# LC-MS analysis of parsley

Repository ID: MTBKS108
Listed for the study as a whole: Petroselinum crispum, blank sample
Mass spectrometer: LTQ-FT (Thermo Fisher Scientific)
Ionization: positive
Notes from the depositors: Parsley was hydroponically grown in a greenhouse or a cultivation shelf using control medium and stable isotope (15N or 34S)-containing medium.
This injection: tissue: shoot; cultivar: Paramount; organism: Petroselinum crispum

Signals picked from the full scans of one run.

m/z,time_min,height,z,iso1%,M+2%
323.1706,100.22,1.3e5,1,15,8
458.2788,100.22,4.4e4,1,17,-
581.5665,100.22,3.5e4,-,-,-
758.5058,100.25,8.4e4,1,43,17
444.2630,100.25,7.7e4,-,-,-
526.1850,100.25,3.8e4,-,-,-
581.5741,100.29,3.8e4,-,-,-
606.3526,100.32,3.4e4,-,-,-
581.5828,100.32,3.3e4,-,-,-
650.0013,100.32,2.9e4,-,-,-
1016.6058,100.39,6.0e4,1,65,22
651.1566,100.46,5.8e4,1,33,-
618.4289,100.46,5.0e4,1,15,10
266.2327,100.46,3.0e4,-,-,-
581.5996,100.53,3.8e4,-,-,-
650.0224,100.53,3.7e4,-,-,-
299.2006,100.53,3.0e4,-,-,-
613.9098,100.53,2.6e4,-,-,-
526.1892,100.56,2.9e4,-,-,-
581.5739,100.56,2.8e4,-,-,-
526.2103,100.60,3.6e4,-,-,-
339.1593,100.60,2.8e4,-,-,-
518.3005,100.63,4.5e4,-,-,-
993.5089,100.63,3.5e4,1,53,-
526.1988,100.63,3.5e4,-,-,-
613.8966,100.63,3.0e4,-,-,-
691.4426,100.67,8.2e4,1,41,-
731.4354,100.67,6.3e4,1,33,-
866.5483,100.67,5.5e4,1,50,15
671.3716,100.67,3.4e4,1,36,-
650.0071,100.67,3.4e4,-,-,-
480.4424,100.67,2.8e4,-,-,-
747.4090,100.70,7.2e4,1,40,13
726.4544,100.70,4.7e4,1,41,-
581.6076,100.70,4.1e4,-,-,-
655.3980,100.70,3.8e4,1,56,-
529.3894,100.70,2.8e4,1,49,-
673.4319,100.74,5.0e4,1,40,-
818.5427,100.74,4.2e4,1,40,15
299.2007,100.77,4.3e4,2,46,-
949.4824,100.81,8.1e4,1,59,16
581.5749,100.81,3.8e4,-,-,-
526.1887,100.81,3.6e4,-,-,-
721.4532,100.91,4.7e4,1,35,-
889.4826,101.01,6.0e4,1,52,-
867.5002,101.01,5.5e4,1,43,13
649.9904,101.05,3.6e4,-,-,-
580.3275,101.08,4.7e4,1,36,-
619.4314,101.11,5.9e4,1,23,-
617.4209,101.11,4.8e4,-,-,-
581.5533,101.14,3.4e4,-,-,-
526.1658,101.14,3.2e4,-,-,-
649.9805,101.18,3.0e4,-,-,-
581.5650,101.18,2.7e4,-,-,-
823.4744,101.21,1.1e5,1,48,9
841.4379,101.21,3.1e4,-,-,-
854.5162,101.21,3.1e4,1,48,-
649.9701,101.21,2.9e4,-,-,-
840.4351,101.24,3.0e4,-,-,-
526.1860,101.28,3.8e4,-,-,-
613.8799,101.28,2.9e4,-,-,-
480.4303,101.28,2.7e4,-,-,-
280.2637,101.28,2.6e4,-,-,-
480.4526,101.37,2.9e4,-,-,-
581.5904,101.40,4.7e4,-,-,-
526.2025,101.40,4.4e4,-,-,-
736.6865,101.40,2.9e4,-,-,-
689.3973,101.43,7.2e4,1,33,-
650.0109,101.43,4.5e4,-,-,-
613.9000,101.43,3.4e4,-,-,-
863.5168,101.43,3.2e4,1,46,-
849.5001,101.43,3.0e4,2,77,-
880.5325,101.43,2.6e4,-,-,-
810.4903,101.46,8.4e4,1,42,13
634.3936,101.46,3.7e4,2,74,-
205.1943,101.46,3.1e4,-,-,-
824.5061,101.46,2.8e4,-,-,-
667.6081,101.46,2.7e4,-,-,-
205.1953,101.49,7.0e4,-,-,-
375.2687,101.49,4.5e4,1,25,-
618.4296,101.52,8.3e4,1,41,-
405.2066,101.52,2.9e4,-,-,-
794.5072,101.55,1.0e5,1,44,18
612.3806,101.55,3.4e4,2,68,-
526.1753,101.58,5.5e4,-,-,-
581.5604,101.58,5.5e4,-,-,-
649.9772,101.58,4.5e4,-,-,-
480.4218,101.58,3.7e4,-,-,-
613.8690,101.58,3.6e4,-,-,-
649.9866,101.58,3.5e4,-,-,-
736.6408,101.58,2.9e4,-,-,-
552.4835,101.58,2.9e4,-,-,-
600.4200,101.61,2.9e4,1,47,-
690.6005,101.61,2.9e4,-,-,-
785.4835,101.61,2.9e4,-,-,-
1104.9335,101.61,2.8e4,-,-,-
441.9900,101.61,2.6e4,-,-,-
745.4911,101.64,1.1e5,1,57,16
583.4370,101.64,5.8e4,1,40,-
805.4751,101.64,5.2e4,1,31,-
613.8786,101.64,3.2e4,-,-,-
480.4297,101.64,2.9e4,-,-,-
752.3804,101.64,2.7e4,1,55,-
819.4909,101.67,6.4e4,1,40,-
336.3265,101.67,5.6e4,1,21,-
780.4806,101.67,4.9e4,1,42,-
550.3177,101.67,3.8e4,1,38,-
573.3316,101.67,3.6e4,-,-,-
822.4903,101.67,3.3e4,1,43,-
150.4936,101.67,3.2e4,-,-,-
581.5712,101.70,6.3e4,-,-,-
526.1852,101.70,6.0e4,-,-,-
836.5068,101.70,5.4e4,1,42,-
613.8869,101.70,4.4e4,-,-,-
794.4590,101.70,4.3e4,1,45,-
736.6597,101.70,4.3e4,-,-,-
480.4366,101.70,4.1e4,-,-,-
581.5787,101.73,7.1e4,-,-,-
649.9970,101.73,6.0e4,-,-,-
552.5003,101.73,3.5e4,-,-,-
267.2107,101.73,3.1e4,-,-,-
937.8660,101.73,2.8e4,-,-,-
690.6226,101.76,4.2e4,-,-,-
653.5740,101.76,3.8e4,-,-,-
267.2110,101.76,3.3e4,-,-,-
643.5891,101.79,1.2e5,1,39,-
393.2793,101.79,1.1e5,1,31,-
666.6054,101.79,1.1e5,1,46,-
526.1947,101.79,7.2e4,-,-,-
650.0072,101.79,6.5e4,-,-,-
203.1796,101.79,6.1e4,-,-,-
480.4426,101.79,5.0e4,-,-,-
392.2713,101.79,4.4e4,-,-,-
705.5655,101.79,4.4e4,1,43,-
1381.1974,101.79,4.2e4,-,-,-
1104.9734,101.79,3.6e4,-,-,-
849.9929,101.79,3.2e4,-,-,-
1286.1748,101.79,2.7e4,1,106,-
1004.5254,101.79,2.6e4,-,-,-
203.1789,101.81,2.9e4,-,-,-
141.6877,101.87,4.7e4,-,-,-
792.4808,101.90,1.1e5,1,32,-
775.4654,101.90,1.0e5,1,37,-
761.4492,101.90,7.1e4,1,36,-
778.4652,101.90,6.9e4,1,33,-
750.4337,101.90,6.1e4,1,32,-
650.0208,101.90,5.0e4,-,-,-
526.2107,101.90,4.9e4,-,-,-
613.9101,101.90,4.6e4,-,-,-
708.4609,101.90,4.1e4,1,46,-
708.4674,101.90,3.3e4,1,57,-
708.4724,101.90,3.0e4,1,43,-
708.3616,101.90,2.8e4,1,56,-
736.4541,101.92,1.1e5,1,40,-
529.3051,101.92,5.5e4,1,21,-
712.4127,101.92,3.2e4,-,-,-
580.3279,101.92,2.8e4,1,48,-
664.4594,101.92,2.7e4,-,-,-
711.4336,101.95,1.3e5,1,11,15
1120.6138,101.95,5.1e4,-,-,-
480.4424,101.95,5.0e4,-,-,-
405.2067,101.95,4.3e4,-,-,-
675.7507,101.95,3.8e4,-,-,-
442.0102,101.95,3.1e4,-,-,-
526.1889,101.98,6.4e4,-,-,-
552.4969,101.98,3.7e4,-,-,-
580.3284,101.98,3.3e4,1,41,-
442.0024,101.98,3.3e4,-,-,-
796.5237,101.98,2.9e4,-,-,-
1118.6785,102.03,4.1e4,-,-,-
650.0362,102.06,6.2e4,-,-,-
480.4670,102.06,4.3e4,-,-,-
736.7043,102.06,4.2e4,-,-,-
132.8819,102.06,2.9e4,-,-,-
442.0305,102.06,2.8e4,-,-,-
132.8821,102.11,5.2e4,-,-,-
668.3865,102.11,4.5e4,-,-,-
667.4061,102.14,1.3e5,1,10,-
734.4391,102.14,1.2e5,1,30,-
717.4229,102.14,9.8e4,1,39,-
706.4074,102.14,9.2e4,1,32,-
517.7179,102.14,6.3e4,-,-,-
485.2789,102.14,5.8e4,-,-,-
575.3295,102.14,5.6e4,1,20,-
519.2122,102.14,5.1e4,-,-,-
705.4230,102.14,4.9e4,-,-,-
613.9112,102.14,4.8e4,-,-,-
480.4418,102.14,4.0e4,-,-,-
673.2220,102.14,3.5e4,-,-,-
672.3465,102.14,2.9e4,-,-,-
483.0721,102.14,2.8e4,-,-,-
526.2159,102.17,5.9e4,-,-,-
480.4591,102.17,4.6e4,-,-,-
442.0231,102.17,3.1e4,-,-,-
665.4264,102.17,3.0e4,-,-,-
1105.0250,102.17,3.0e4,-,-,-
581.6046,102.21,6.4e4,-,-,-
650.0265,102.21,6.3e4,-,-,-
562.0731,102.21,5.1e4,-,-,-
736.6930,102.21,4.6e4,-,-,-
1381.2564,102.21,4.5e4,-,-,-
744.5076,102.21,4.2e4,1,53,-
690.6514,102.21,3.9e4,-,-,-
1348.9222,102.21,3.3e4,-,-,-
850.0253,102.21,3.2e4,-,-,-
613.9215,102.23,4.8e4,-,-,-
1074.6516,102.23,4.0e4,1,62,-
680.4825,102.26,9.0e4,1,51,-
780.5302,102.26,3.1e4,-,-,-
505.3327,102.26,2.6e4,-,-,-
783.4691,102.28,3.5e4,-,-,-
761.4876,102.31,7.0e4,1,42,-
752.4499,102.33,6.0e4,1,31,-
514.2903,102.33,3.8e4,-,-,-
625.3056,102.36,1.1e5,1,23,10
662.3817,102.36,8.9e4,1,21,-
531.3035,102.36,8.6e4,-,-,-
581.5922,102.36,7.7e4,-,-,-
641.2606,102.36,7.3e4,1,25,-
625.2882,102.36,7.2e4,1,13,-
526.2046,102.36,6.8e4,-,-,-
124.0765,102.36,6.4e4,-,-,-
663.4564,102.36,6.0e4,-,-,-
441.2527,102.36,5.5e4,-,-,-
613.9036,102.36,5.3e4,-,-,-
736.6787,102.36,5.2e4,-,-,-
480.4496,102.36,4.9e4,-,-,-
552.5137,102.36,4.4e4,-,-,-
677.0222,102.36,4.4e4,-,-,-
615.7918,102.36,4.0e4,-,-,-
642.2827,102.36,3.9e4,-,-,-
1104.9897,102.36,3.9e4,-,-,-
513.2806,102.36,3.4e4,-,-,-
409.2719,102.36,3.0e4,-,-,-
621.3971,102.36,2.9e4,1,35,-
703.4084,102.36,2.9e4,1,51,-
620.3944,102.39,6.1e4,1,41,68
661.3973,102.39,6.0e4,-,-,-
620.3995,102.39,5.9e4,1,24,17
624.3629,102.39,5.8e4,1,27,-
617.5277,102.39,3.1e4,-,-,-
552.5048,102.39,3.1e4,-,-,-
676.4337,102.39,2.9e4,-,-,-
526.1873,102.39,2.8e4,-,-,-
526.1959,102.43,6.0e4,-,-,-
581.5837,102.43,5.8e4,-,-,-
736.6642,102.43,4.1e4,-,-,-
442.0123,102.43,3.1e4,-,-,-
625.3398,102.45,3.7e4,-,-,-
645.2928,102.45,2.7e4,-,-,-
1030.6261,102.48,5.2e4,1,68,-
680.4824,102.50,9.0e4,1,42,-
650.0236,102.50,5.4e4,-,-,-
442.0168,102.50,3.0e4,-,-,-
866.5458,102.53,4.6e4,1,51,-
115.2706,102.55,3.2e4,-,-,-
470.2680,102.58,1.1e5,-,-,-
600.2717,102.58,7.2e4,1,24,-
729.3524,102.58,5.5e4,-,-,-
470.2638,102.58,4.8e4,-,-,-
630.3693,102.58,3.2e4,1,50,-
559.3165,102.60,1.1e5,1,49,-
577.3579,102.60,1.0e5,1,10,-
516.9741,102.60,5.3e4,-,-,-
580.3372,102.60,5.1e4,-,-,-
115.2708,102.60,4.9e4,-,-,-
747.0899,102.60,4.8e4,-,-,-
576.3684,102.60,4.7e4,1,41,33
576.3759,102.60,3.5e4,1,28,30
480.4692,102.60,3.4e4,-,-,-
659.3804,102.60,3.4e4,-,-,-
576.2942,102.60,3.1e4,1,26,-
480.4919,102.60,3.0e4,-,-,-
483.7214,102.60,2.8e4,-,-,-
487.2763,102.63,1.3e5,1,21,-
590.3414,102.63,5.1e4,1,28,-
618.3540,102.63,3.5e4,-,-,-
590.3250,102.63,3.3e4,-,-,-
617.3699,102.67,1.1e5,1,14,-
843.0979,102.67,8.2e4,-,-,-
526.2106,102.67,8.0e4,-,-,-
632.4064,102.67,6.3e4,-,-,-
690.6407,102.67,6.1e4,-,-,-
562.9525,102.67,5.9e4,-,-,-
480.4536,102.67,5.7e4,-,-,-
959.6800,102.67,5.6e4,-,-,-
967.4209,102.67,5.4e4,-,-,-
736.6841,102.67,5.2e4,-,-,-
561.1964,102.67,4.4e4,-,-,-
1105.0027,102.67,4.2e4,-,-,-
481.1346,102.67,4.1e4,-,-,-
1122.3620,102.67,4.0e4,-,-,-
850.0127,102.67,3.6e4,-,-,-
1125.8742,102.67,3.3e4,-,-,-
518.4640,102.67,3.2e4,-,-,-
482.1016,102.67,3.0e4,-,-,-
789.2992,102.67,3.0e4,-,-,-
409.2761,102.67,2.8e4,-,-,-
483.0733,102.67,2.6e4,-,-,-
650.0164,102.70,7.9e4,-,-,-
964.8268,102.70,6.5e4,-,-,-
612.6471,102.70,6.4e4,-,-,-
750.2051,102.70,6.1e4,-,-,-
962.2465,102.70,6.0e4,-,-,-
613.9120,102.70,5.6e4,-,-,-
1381.2472,102.70,5.4e4,-,-,-
552.5203,102.70,5.1e4,-,-,-
1124.1150,102.70,5.0e4,-,-,-
581.3121,102.70,4.7e4,-,-,-
1127.6373,102.70,4.5e4,-,-,-
610.5680,102.70,4.1e4,-,-,-
442.0199,102.70,4.1e4,-,-,-
518.8378,102.70,3.6e4,-,-,-
846.0717,102.70,3.4e4,-,-,-
563.8348,102.70,3.4e4,-,-,-
674.4841,102.70,3.1e4,-,-,-
1007.5248,102.70,3.1e4,-,-,-
845.0781,102.70,3.0e4,-,-,-
1353.9987,102.70,2.9e4,-,-,-
559.4511,102.70,2.8e4,-,-,-
1004.5586,102.70,2.8e4,-,-,-
1227.7830,102.70,2.8e4,-,-,-
966.1222,102.70,2.6e4,-,-,-
607.2566,102.73,9.7e4,1,34,-
526.2199,102.73,5.7e4,-,-,-
986.5973,102.73,5.5e4,-,-,-
552.5306,102.73,3.4e4,-,-,-
352.3214,102.75,3.7e4,-,-,-
680.4819,102.78,7.7e4,-,-,-
866.5446,102.78,6.4e4,1,47,-
581.6142,102.78,4.3e4,-,-,-
822.5391,102.78,4.3e4,-,-,-
728.4965,102.80,8.0e4,1,40,-
581.6009,102.80,7.1e4,-,-,-
847.0679,102.80,3.5e4,-,-,-
987.5999,102.80,3.1e4,-,-,-
614.7406,102.83,6.5e4,-,-,-
532.2843,102.83,6.0e4,1,44,-
748.6442,102.83,4.5e4,-,-,-
690.6505,102.83,4.5e4,-,-,-
479.8514,102.83,2.8e4,-,-,-
942.5706,102.86,9.8e4,1,67,19
561.3454,102.86,7.7e4,-,-,-
963.5003,102.86,6.0e4,1,58,23
526.1913,102.86,5.9e4,-,-,-
581.5767,102.86,5.6e4,-,-,-
650.0017,102.86,5.3e4,-,-,-
613.8945,102.86,4.2e4,-,-,-
480.4381,102.86,3.8e4,-,-,-
690.6240,102.86,3.4e4,-,-,-
106.4650,102.86,3.3e4,-,-,-
1104.9674,102.86,3.1e4,-,-,-
849.9915,102.86,2.8e4,-,-,-
573.3432,102.88,1.3e5,-,-,-
537.2448,102.88,5.3e4,1,21,-
480.4532,102.88,4.9e4,-,-,-
1381.2290,102.88,4.9e4,-,-,-
616.3548,102.88,4.7e4,1,38,-
552.5181,102.88,3.9e4,-,-,-
839.1651,102.88,3.3e4,-,-,-
1227.7721,102.88,2.9e4,-,-,-
443.2498,102.91,1.3e5,-,-,-
536.3120,102.91,4.6e4,1,18,-
526.1974,102.91,4.5e4,-,-,-
526.2133,102.91,4.1e4,-,-,-
549.3310,102.91,3.3e4,-,-,-
556.2422,102.91,3.1e4,1,58,-
600.3575,102.91,3.0e4,-,-,-
547.3298,102.94,1.3e5,-,-,-
588.3792,102.94,1.1e5,1,34,13
535.3100,102.94,9.9e4,1,26,8
615.3537,102.94,5.5e4,-,-,-
426.2378,102.94,4.1e4,-,-,-
480.4299,103.00,3.9e4,-,-,-
613.8802,103.00,3.8e4,-,-,-
552.4916,103.00,3.0e4,-,-,-
736.6671,103.03,4.1e4,-,-,-
526.1836,103.06,4.8e4,-,-,-
1381.1826,103.06,3.0e4,-,-,-
621.3704,103.09,8.8e4,1,20,-
529.2725,103.09,8.0e4,1,33,-
522.3588,103.09,7.7e4,1,31,-
1003.6094,103.09,6.1e4,1,83,-
473.3058,103.09,5.8e4,-,-,-
680.4817,103.09,5.2e4,1,30,-
536.3744,103.09,3.3e4,1,39,-
555.3115,103.16,9.1e4,1,40,-
919.4726,103.16,6.2e4,1,57,22
650.0085,103.16,5.1e4,-,-,-
502.2817,103.16,2.7e4,-,-,-
339.1657,103.19,2.7e4,-,-,-
399.2234,103.22,1.1e5,1,15,-
544.3527,103.22,1.1e5,1,15,9
503.3037,103.22,8.9e4,-,-,-
529.3165,103.22,7.1e4,1,20,-
491.2847,103.22,5.6e4,1,50,12
517.3195,103.22,4.6e4,-,-,-
555.3322,103.22,4.4e4,1,28,-
489.2979,103.22,4.2e4,1,24,48
736.6764,103.22,4.0e4,-,-,-
